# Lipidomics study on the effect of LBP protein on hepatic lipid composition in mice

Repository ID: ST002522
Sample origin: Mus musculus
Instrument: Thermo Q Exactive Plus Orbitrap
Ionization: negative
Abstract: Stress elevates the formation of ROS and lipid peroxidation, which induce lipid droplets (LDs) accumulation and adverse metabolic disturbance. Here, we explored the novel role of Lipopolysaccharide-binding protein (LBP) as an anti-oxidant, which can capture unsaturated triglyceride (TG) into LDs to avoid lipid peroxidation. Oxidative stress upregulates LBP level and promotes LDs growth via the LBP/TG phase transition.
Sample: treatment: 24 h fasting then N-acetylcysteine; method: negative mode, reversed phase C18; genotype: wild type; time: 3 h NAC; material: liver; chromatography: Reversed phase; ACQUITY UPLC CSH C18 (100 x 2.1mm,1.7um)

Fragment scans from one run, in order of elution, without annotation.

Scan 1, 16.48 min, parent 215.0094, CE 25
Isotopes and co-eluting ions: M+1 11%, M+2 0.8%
(182.859, 1) (215.009, 100)

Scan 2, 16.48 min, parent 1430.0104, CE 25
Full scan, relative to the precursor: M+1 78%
(78.958, 39) (152.995, 68) (255.233, 100) (279.233, 25) (280.236, 9) (281.249, 48) (283.263, 28) (307.263, 11) (391.226, 52) (409.239, 18) (415.224, 10) (417.240, 11) (419.257, 11) (671.466, 10) (673.479, 35) (699.496, 34) (701.518, 7) (1430.005, 78)

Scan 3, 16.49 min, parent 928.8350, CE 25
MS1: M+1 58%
(118.020, 14) (255.232, 100) (301.220, 52) (419.272, 15)

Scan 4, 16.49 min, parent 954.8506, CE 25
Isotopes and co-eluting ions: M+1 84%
(125.140, 4) (164.820, 4) (230.196, 4) (248.919, 4) (279.233, 100) (281.248, 30) (290.729, 4) (301.228, 12) (553.346, 4)

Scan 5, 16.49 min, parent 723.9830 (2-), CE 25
(77.420, 6) (78.958, 6) (85.547, 7) (86.868, 7) (94.779, 6) (101.769, 6) (152.994, 15) (238.232, 6) (279.233, 100) (280.237, 23) (281.248, 28) (297.500, 6) (312.196, 7) (312.235, 8) (415.225, 23) (416.225, 12) (567.891, 7)

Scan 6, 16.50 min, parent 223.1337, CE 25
(91.988, 11) (115.920, 11) (146.898, 30) (153.190, 10) (161.885, 45) (162.892, 100) (176.836, 20) (179.071, 11) (179.107, 31) (181.123, 21) (190.888, 49) (223.134, 98)

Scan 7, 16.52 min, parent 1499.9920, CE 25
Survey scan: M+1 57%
(78.958, 26) (83.934, 17) (110.946, 19) (132.106, 14) (152.995, 34) (272.892, 14) (279.233, 100) (280.236, 19) (281.247, 17) (301.236, 57) (307.263, 14) (415.225, 26) (432.101, 15) (710.078, 15) (961.561, 17) (1499.984, 85)

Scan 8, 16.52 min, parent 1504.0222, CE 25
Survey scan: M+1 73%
(78.958, 21) (134.299, 19) (143.153, 20) (144.893, 19) (152.995, 60) (157.896, 19) (279.233, 100) (281.247, 27) (283.265, 34) (291.054, 19) (307.263, 42) (415.225, 43) (437.658, 20) (600.531, 21) (617.137, 22) (723.497, 49) (842.264, 26) (1176.074, 20)

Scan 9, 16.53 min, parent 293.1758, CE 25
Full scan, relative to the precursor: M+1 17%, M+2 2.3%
(168.044, 2) (193.159, 18) (208.064, 11) (220.147, 18) (221.154, 72) (236.105, 100) (236.133, 3) (249.185, 11) (293.177, 61)

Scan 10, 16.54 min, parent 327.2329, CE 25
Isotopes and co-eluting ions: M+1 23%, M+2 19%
(75.007, 51) (135.846, 31) (168.043, 32) (283.243, 100) (301.221, 98)

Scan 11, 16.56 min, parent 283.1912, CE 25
(87.992, 8) (221.190, 17) (265.182, 19) (283.195, 100)

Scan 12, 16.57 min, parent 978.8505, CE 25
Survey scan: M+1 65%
(92.962, 13) (144.899, 14) (168.104, 13) (303.232, 100) (433.058, 14) (679.045, 14) (902.298, 12)

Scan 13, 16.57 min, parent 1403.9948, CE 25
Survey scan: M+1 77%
(78.958, 24) (79.024, 5) (143.852, 6) (152.995, 36) (255.233, 100) (256.235, 8) (281.248, 35) (301.203, 9) (301.242, 11) (391.225, 55) (409.236, 20) (417.242, 10) (619.394, 6) (673.481, 60) (729.505, 9) (809.485, 6) (1193.325, 6) (1404.001, 50)

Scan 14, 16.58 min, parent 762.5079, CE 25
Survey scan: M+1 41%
(93.955, 6) (130.046, 7) (255.232, 76) (283.243, 41) (301.212, 43) (327.232, 100) (452.278, 15) (762.512, 64)

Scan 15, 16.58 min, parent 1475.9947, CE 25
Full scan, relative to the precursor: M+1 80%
(78.958, 20) (144.105, 5) (152.995, 35) (279.233, 100) (280.237, 5) (301.221, 14) (305.251, 5) (307.266, 23) (321.294, 4) (415.224, 40) (433.237, 11) (605.892, 5) (615.236, 5) (695.470, 17) (698.842, 5) (723.500, 19) (907.817, 4) (1476.010, 31)

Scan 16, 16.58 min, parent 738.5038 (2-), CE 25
(87.637, 5) (152.996, 15) (212.334, 7) (215.734, 6) (255.232, 15) (279.233, 100) (280.236, 17) (281.249, 36) (303.231, 43) (307.264, 51) (308.268, 10) (309.282, 7) (415.227, 24) (416.232, 6) (637.941, 5) (724.175, 6) (738.508, 30) (956.084, 6)

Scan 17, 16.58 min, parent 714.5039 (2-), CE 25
(98.262, 15) (101.377, 14) (121.795, 13) (152.995, 23) (173.978, 13) (213.883, 15) (255.232, 94) (279.233, 100) (281.248, 91) (282.250, 23) (301.207, 28) (301.245, 27) (307.264, 31) (391.227, 25) (402.007, 14) (714.506, 49) (1024.221, 14) (1095.478, 17)

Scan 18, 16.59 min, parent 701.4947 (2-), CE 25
(77.509, 10) (81.009, 10) (92.059, 11) (96.596, 10) (98.266, 12) (105.690, 11) (152.995, 16) (255.232, 74) (256.235, 20) (281.249, 100) (282.252, 21) (301.216, 12) (330.464, 13) (391.228, 20) (392.227, 15) (417.241, 13) (730.372, 11)

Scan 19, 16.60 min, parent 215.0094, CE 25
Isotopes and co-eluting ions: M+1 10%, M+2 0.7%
(214.960, 1) (215.009, 100) (215.049, 1) (215.058, 1) (215.127, 1)

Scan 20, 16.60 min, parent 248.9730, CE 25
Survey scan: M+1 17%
(112.985, 3) (248.973, 100)

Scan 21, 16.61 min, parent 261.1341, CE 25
(116.019, 10) (125.096, 44) (152.047, 13) (187.096, 100) (192.928, 10) (215.007, 16) (261.132, 50)

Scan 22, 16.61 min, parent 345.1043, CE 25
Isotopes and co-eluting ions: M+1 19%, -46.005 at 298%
(99.925, 52) (115.920, 54) (122.861, 32) (202.928, 91) (239.041, 100) (299.099, 83) (301.239, 99)

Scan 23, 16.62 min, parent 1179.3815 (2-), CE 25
(86.209, 16) (92.484, 20) (94.947, 19) (155.195, 18) (166.890, 18) (204.547, 17) (277.111, 16) (279.232, 100) (280.235, 20) (281.247, 33) (301.218, 20) (307.262, 27) (415.227, 26) (793.937, 21) (864.480, 22) (1094.007, 19)

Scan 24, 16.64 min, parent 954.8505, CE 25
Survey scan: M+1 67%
(93.881, 44) (110.943, 51) (144.903, 85) (178.002, 62) (279.234, 100) (281.250, 73) (301.237, 47) (389.394, 60) (456.151, 52) (886.558, 67)

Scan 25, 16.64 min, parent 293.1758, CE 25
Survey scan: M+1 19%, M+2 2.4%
(193.159, 24) (208.064, 7) (220.146, 18) (221.129, 3) (221.154, 74) (236.077, 2) (236.105, 100) (249.185, 14) (293.177, 61)

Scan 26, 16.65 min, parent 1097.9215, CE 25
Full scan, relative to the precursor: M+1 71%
(78.958, 4) (168.042, 13) (255.232, 8) (283.264, 25) (753.627, 46) (771.642, 4) (781.659, 16) (1037.900, 100)

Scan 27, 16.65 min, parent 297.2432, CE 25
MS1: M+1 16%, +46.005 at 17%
(110.939, 4) (297.243, 100)

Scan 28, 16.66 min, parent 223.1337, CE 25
(144.895, 9) (146.898, 39) (161.885, 62) (162.893, 100) (176.835, 10) (179.070, 15) (179.107, 20) (181.122, 28) (190.888, 72) (223.133, 82)

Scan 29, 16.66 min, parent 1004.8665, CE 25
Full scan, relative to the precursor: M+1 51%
(144.893, 20) (283.243, 44) (327.234, 100) (505.925, 18)

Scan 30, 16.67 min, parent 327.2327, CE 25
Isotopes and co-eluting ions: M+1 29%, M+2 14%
(75.007, 37) (90.042, 33) (111.132, 31) (231.964, 32) (255.079, 36) (283.243, 100) (301.224, 33)

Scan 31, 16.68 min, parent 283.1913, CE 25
(110.938, 8) (155.108, 8) (165.849, 9) (221.191, 11) (222.868, 8) (265.182, 18) (283.195, 100)

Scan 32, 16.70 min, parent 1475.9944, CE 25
(78.958, 18) (135.930, 3) (152.995, 35) (279.233, 100) (280.235, 4) (301.202, 11) (301.243, 7) (307.266, 17) (415.225, 46) (433.234, 15) (443.255, 6) (695.468, 20) (714.290, 4) (723.275, 4) (723.499, 22) (751.493, 4) (913.938, 4) (1475.989, 40)

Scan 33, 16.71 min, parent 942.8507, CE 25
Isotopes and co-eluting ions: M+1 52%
(228.777, 24) (279.233, 100) (301.225, 17) (311.006, 11) (817.401, 10) (834.618, 11) (886.521, 14)

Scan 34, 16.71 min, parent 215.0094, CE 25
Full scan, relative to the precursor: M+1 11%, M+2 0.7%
(182.858, 1) (215.009, 100)

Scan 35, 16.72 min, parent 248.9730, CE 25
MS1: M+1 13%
(112.985, 4) (248.973, 100)

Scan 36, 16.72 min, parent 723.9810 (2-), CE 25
(78.297, 3) (138.666, 3) (139.744, 3) (152.995, 15) (197.706, 4) (204.219, 4) (279.233, 100) (280.236, 21) (281.248, 9) (283.264, 6) (303.232, 4) (415.226, 19) (416.232, 5) (665.667, 4) (723.987, 4)

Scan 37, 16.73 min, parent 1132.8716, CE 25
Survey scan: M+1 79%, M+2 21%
(110.930, 29) (301.236, 99) (303.234, 54) (327.234, 100) (416.718, 35) (507.260, 30) (1132.867, 71)

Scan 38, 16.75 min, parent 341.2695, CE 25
(75.008, 100) (75.018, 18) (89.023, 22) (158.806, 19) (239.043, 41) (279.022, 16) (281.087, 47) (283.263, 37) (297.244, 57) (301.222, 47) (341.268, 21)

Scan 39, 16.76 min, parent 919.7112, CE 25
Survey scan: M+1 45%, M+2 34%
(118.516, 23) (127.793, 18) (256.130, 22) (298.378, 19) (395.271, 21) (741.606, 100)

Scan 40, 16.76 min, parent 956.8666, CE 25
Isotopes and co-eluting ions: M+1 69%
(106.906, 3) (229.923, 4) (281.249, 100) (283.263, 9) (301.231, 3) (436.072, 3) (896.133, 3)

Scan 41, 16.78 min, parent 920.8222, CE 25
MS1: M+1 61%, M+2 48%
(131.970, 26) (301.235, 100) (490.599, 28) (742.610, 78) (874.717, 46)

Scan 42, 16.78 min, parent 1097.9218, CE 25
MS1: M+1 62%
(105.931, 8) (112.110, 7) (128.939, 7) (168.043, 14) (274.891, 8) (283.266, 21) (301.212, 9) (376.691, 7) (386.785, 8) (413.829, 8) (474.679, 9) (753.628, 47) (781.662, 16) (792.836, 9) (859.987, 9) (1037.906, 100)

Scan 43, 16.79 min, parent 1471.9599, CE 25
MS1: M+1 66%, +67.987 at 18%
(152.995, 18) (228.876, 16) (246.015, 8) (279.233, 100) (280.235, 12) (281.246, 8) (301.231, 8) (415.224, 28) (439.970, 7) (751.538, 8) (853.438, 24) (854.448, 13) (855.453, 12) (1471.961, 78)

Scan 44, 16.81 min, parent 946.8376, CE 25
(110.940, 92) (180.968, 100) (301.226, 100) (789.872, 94) (940.284, 94)

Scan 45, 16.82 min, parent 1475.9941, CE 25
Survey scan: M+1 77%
(78.958, 20) (152.995, 33) (279.233, 100) (281.246, 4) (301.205, 16) (301.247, 9) (307.263, 16) (415.225, 39) (433.237, 13) (491.825, 4) (578.838, 4) (609.683, 4) (695.465, 16) (701.254, 5) (723.495, 17) (1126.609, 5) (1373.122, 5) (1475.989, 41)

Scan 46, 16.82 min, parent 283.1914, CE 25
(76.054, 42) (110.928, 43) (114.126, 40) (152.816, 45) (215.009, 54) (239.202, 84) (240.870, 42) (265.182, 100)

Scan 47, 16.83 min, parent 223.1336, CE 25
(108.923, 8) (123.145, 10) (146.898, 55) (161.884, 55) (162.893, 100) (176.836, 11) (179.071, 12) (179.107, 23) (181.123, 27) (190.888, 83) (223.133, 73)

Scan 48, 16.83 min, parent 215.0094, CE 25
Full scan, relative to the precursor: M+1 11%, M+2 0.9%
(214.961, 1) (214.970, 1) (215.009, 100) (215.048, 1) (215.059, 1) (215.128, 1)

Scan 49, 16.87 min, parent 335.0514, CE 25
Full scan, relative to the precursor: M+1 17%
(107.031, 16) (226.740, 19) (265.046, 100) (286.132, 20) (301.234, 74) (335.047, 90)

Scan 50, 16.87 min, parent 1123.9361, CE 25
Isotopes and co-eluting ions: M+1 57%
(184.836, 25) (196.796, 26) (216.225, 26) (301.240, 42) (346.003, 26) (708.789, 27) (960.657, 39) (1045.620, 29) (1063.920, 100)

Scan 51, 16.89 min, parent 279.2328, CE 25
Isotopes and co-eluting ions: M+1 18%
(279.126, 4) (279.161, 9) (279.202, 2) (279.233, 100)

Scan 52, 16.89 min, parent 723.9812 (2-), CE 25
(152.995, 11) (279.233, 100) (280.236, 19) (281.248, 9) (283.265, 3) (301.214, 5) (415.226, 16) (416.228, 4) (590.297, 2) (864.482, 2) (1115.196, 2)

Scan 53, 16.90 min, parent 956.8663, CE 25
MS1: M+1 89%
(88.870, 16) (105.923, 17) (109.056, 15) (110.932, 16) (113.842, 18) (234.958, 16) (279.232, 59) (281.247, 100) (362.733, 18) (378.421, 19) (399.991, 19) (543.663, 18) (641.862, 20) (832.613, 18)

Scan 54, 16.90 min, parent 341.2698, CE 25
(75.007, 100) (101.023, 17) (110.935, 15) (179.055, 23) (239.040, 39) (281.088, 47) (281.931, 17) (283.265, 36) (297.244, 54) (301.200, 55) (301.244, 54) (341.270, 25)

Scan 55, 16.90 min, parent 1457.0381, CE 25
(144.901, 40) (152.995, 94) (222.250, 47) (281.250, 45) (283.265, 100) (301.243, 49) (305.720, 42) (419.255, 63) (1140.540, 49)

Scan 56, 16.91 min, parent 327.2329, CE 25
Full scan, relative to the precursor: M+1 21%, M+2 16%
(132.877, 31) (269.214, 31) (283.243, 100) (301.230, 98)

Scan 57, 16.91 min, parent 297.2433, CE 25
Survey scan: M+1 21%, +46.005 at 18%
(141.833, 3) (297.243, 100)

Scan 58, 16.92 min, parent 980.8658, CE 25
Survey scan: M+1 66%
(85.904, 18) (110.935, 25) (301.216, 64) (303.232, 100) (415.061, 22) (436.227, 19) (895.248, 20)

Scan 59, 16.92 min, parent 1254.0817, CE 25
(115.888, 29) (226.891, 100) (301.199, 44) (301.234, 75) (416.117, 40) (440.068, 37) (682.127, 39)

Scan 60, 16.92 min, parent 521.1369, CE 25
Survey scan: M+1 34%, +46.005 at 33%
(156.965, 35) (170.916, 34) (438.329, 38) (479.091, 100)

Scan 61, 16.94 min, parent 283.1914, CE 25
(221.192, 8) (239.202, 10) (265.181, 15) (283.195, 100)

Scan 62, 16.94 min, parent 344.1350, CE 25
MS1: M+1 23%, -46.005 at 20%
(140.899, 43) (227.080, 100) (289.741, 37) (301.232, 52) (319.130, 40)

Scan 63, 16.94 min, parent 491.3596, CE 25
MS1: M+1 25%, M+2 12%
(81.924, 84) (82.105, 86) (168.036, 100) (291.907, 99)

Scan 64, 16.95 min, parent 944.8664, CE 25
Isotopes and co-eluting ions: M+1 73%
(140.962, 13) (150.850, 11) (265.764, 13) (281.249, 100) (693.104, 17)

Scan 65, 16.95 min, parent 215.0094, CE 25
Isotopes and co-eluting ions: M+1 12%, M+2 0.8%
(182.858, 1) (215.009, 100)

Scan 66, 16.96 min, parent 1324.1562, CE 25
(110.936, 24) (301.209, 100) (319.269, 22) (1111.952, 24)

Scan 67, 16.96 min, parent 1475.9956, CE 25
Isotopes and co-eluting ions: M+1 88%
(78.958, 16) (152.995, 39) (229.277, 6) (279.233, 100) (307.264, 17) (318.329, 5) (353.185, 6) (415.225, 40) (433.236, 15) (443.258, 7) (695.463, 18) (723.498, 15) (837.915, 5) (1153.441, 6) (1416.068, 5) (1475.994, 40)

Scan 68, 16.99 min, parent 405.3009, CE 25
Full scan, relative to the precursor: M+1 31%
(110.926, 16) (112.917, 11) (144.923, 13) (149.060, 33) (202.928, 25) (255.232, 100) (301.220, 17) (331.269, 13) (345.284, 15) (392.177, 13)

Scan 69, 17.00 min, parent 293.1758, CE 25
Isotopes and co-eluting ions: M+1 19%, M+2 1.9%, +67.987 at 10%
(193.159, 18) (208.064, 11) (220.146, 18) (221.129, 2) (221.154, 73) (236.077, 2) (236.105, 100) (236.132, 2) (249.186, 11) (293.177, 57)

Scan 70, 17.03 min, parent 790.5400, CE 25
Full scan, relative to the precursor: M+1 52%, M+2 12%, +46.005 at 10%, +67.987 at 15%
(220.968, 8) (255.231, 10) (283.263, 50) (301.198, 9) (301.234, 28) (327.232, 100) (356.941, 10) (480.308, 20) (790.533, 53)

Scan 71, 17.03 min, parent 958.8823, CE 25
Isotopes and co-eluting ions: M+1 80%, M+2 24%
(105.096, 3) (144.898, 4) (151.969, 3) (228.863, 4) (228.887, 4) (248.842, 4) (281.248, 5) (283.264, 100) (283.300, 4) (335.401, 4) (360.165, 4) (757.387, 4)

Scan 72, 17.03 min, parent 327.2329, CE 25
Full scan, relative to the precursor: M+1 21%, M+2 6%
(75.008, 45) (94.898, 33) (171.099, 37) (239.917, 36) (283.243, 100) (301.219, 40)

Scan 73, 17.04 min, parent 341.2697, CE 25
(75.008, 100) (239.041, 33) (256.993, 14) (281.087, 34) (283.263, 36) (297.243, 53) (341.271, 18)

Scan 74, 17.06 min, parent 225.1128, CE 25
(141.911, 13) (148.900, 18) (163.111, 12) (163.887, 23) (164.895, 46) (181.085, 13) (181.122, 35) (192.891, 26) (207.102, 19) (225.113, 100)
